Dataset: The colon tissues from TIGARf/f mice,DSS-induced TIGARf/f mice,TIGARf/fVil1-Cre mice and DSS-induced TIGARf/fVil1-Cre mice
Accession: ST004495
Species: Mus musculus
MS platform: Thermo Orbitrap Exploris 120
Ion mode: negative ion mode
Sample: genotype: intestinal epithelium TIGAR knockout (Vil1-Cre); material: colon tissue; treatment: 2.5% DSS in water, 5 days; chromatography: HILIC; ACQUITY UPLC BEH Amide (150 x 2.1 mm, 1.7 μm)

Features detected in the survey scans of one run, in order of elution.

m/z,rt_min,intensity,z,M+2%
355.919,5.60,3.7e5,-,-
132.946,5.60,2.8e5,-,-
340.927,5.60,2.2e5,-,-
604.865,5.60,2.2e5,-,-
330.898,5.60,1.7e5,-,-
536.881,5.60,1.7e5,-,-
454.918,5.60,1.3e6,1,-
338.929,5.60,1.1e6,-,-
552.896,5.60,1.1e6,1,-
1038.783,5.60,1.1e6,1,84
71.876,5.60,8.6e5,-,-
846.827,5.60,8.5e5,-,-
944.803,5.60,5.5e5,1,20
632.862,5.60,5.0e5,-,-
310.934,5.60,3.5e5,-,-
72.098,5.60,3.4e5,-,-
980.741,5.60,3.1e5,-,-
634.859,5.60,2.9e5,-,-
335.930,5.60,2.7e5,-,-
426.877,5.60,2.4e5,-,-
93.649,5.60,2.3e5,-,-
82.984,5.60,1.9e5,-,-
240.952,5.61,3.6e5,-,-
924.833,5.61,3.6e5,-,-
688.809,5.61,3.4e5,-,-
631.906,5.61,3.1e5,-,-
884.762,5.61,3.1e5,-,-
533.928,5.61,2.9e5,-,-
729.882,5.61,2.5e5,-,-
433.906,5.61,1.9e5,-,-
990.795,5.61,1.9e5,-,-
258.964,5.61,1.7e5,-,-
590.832,5.61,1.7e5,-,-
732.836,5.61,1.6e5,-,-
784.788,5.61,5.2e5,1,-
730.877,5.61,5.2e5,1,27
120.032,5.61,4.0e5,-,-
926.832,5.61,2.3e5,-,-
187.001,5.61,2.0e5,-,-
633.904,5.61,1.7e5,-,-
534.923,5.62,6.0e5,-,-
728.879,5.62,1.1e6,-,-
828.855,5.63,3.2e5,-,-
768.813,5.64,1.6e5,-,-
134.047,5.64,6.2e5,-,-
87.009,5.64,3.4e5,-,-
670.837,5.64,1.6e5,-,-
614.928,5.65,4.1e5,1,31
712.905,5.65,2.2e5,1,38
240.992,5.65,1.8e5,-,-
320.997,5.65,1.1e6,1,7
418.974,5.65,8.4e5,1,14
516.951,5.65,4.2e5,1,22
113.024,5.65,3.1e5,-,-
467.349,5.65,2.3e5,1,-
127.001,5.65,1.8e5,-,-
85.029,5.65,1.6e5,-,-
495.380,5.66,3.1e5,1,-
249.150,5.66,1.6e5,-,-
116.072,5.66,7.2e5,-,-
202.072,5.66,1.9e5,1,-
235.974,5.67,1.4e6,1,-
119.017,5.67,7.8e5,-,-
260.078,5.67,4.6e5,1,-
328.045,5.67,2.3e5,-,-
278.088,5.67,7.4e5,1,-
140.035,5.67,3.1e5,-,-
73.029,5.67,2.2e5,-,-
287.994,5.67,1.8e5,-,-
102.020,5.68,3.1e5,-,-
129.019,5.68,2.6e5,-,-
99.009,5.68,2.3e5,-,-
163.061,5.68,1.8e5,-,-
87.009,5.68,1.2e6,1,-
244.083,5.68,2.3e5,1,-
145.025,5.68,1.7e5,-,-
409.311,5.69,1.2e6,1,5
198.075,5.69,1.2e6,1,-
214.049,5.69,2.6e5,1,-
255.133,5.69,2.1e5,-,-
83.014,5.69,1.6e5,-,-
263.059,5.69,2.9e5,-,-
281.070,5.69,1.6e5,-,-
296.135,5.69,8.7e5,1,-
221.031,5.69,8.0e5,-,-
102.020,5.69,7.3e5,-,-
85.029,5.69,5.9e5,1,-
131.035,5.69,3.3e5,-,-
149.046,5.69,3.0e5,-,-
201.049,5.69,2.7e5,-,-
95.014,5.69,1.7e5,-,-
161.046,5.70,7.9e5,1,-
223.020,5.70,7.1e5,-,-
143.035,5.70,5.1e5,1,-
73.030,5.70,2.6e5,-,-
204.078,5.70,1.7e5,-,-
87.009,5.71,8.2e5,-,-
88.004,5.71,2.5e5,-,-
152.996,5.71,2.0e5,-,-
151.018,5.72,1.9e5,-,-
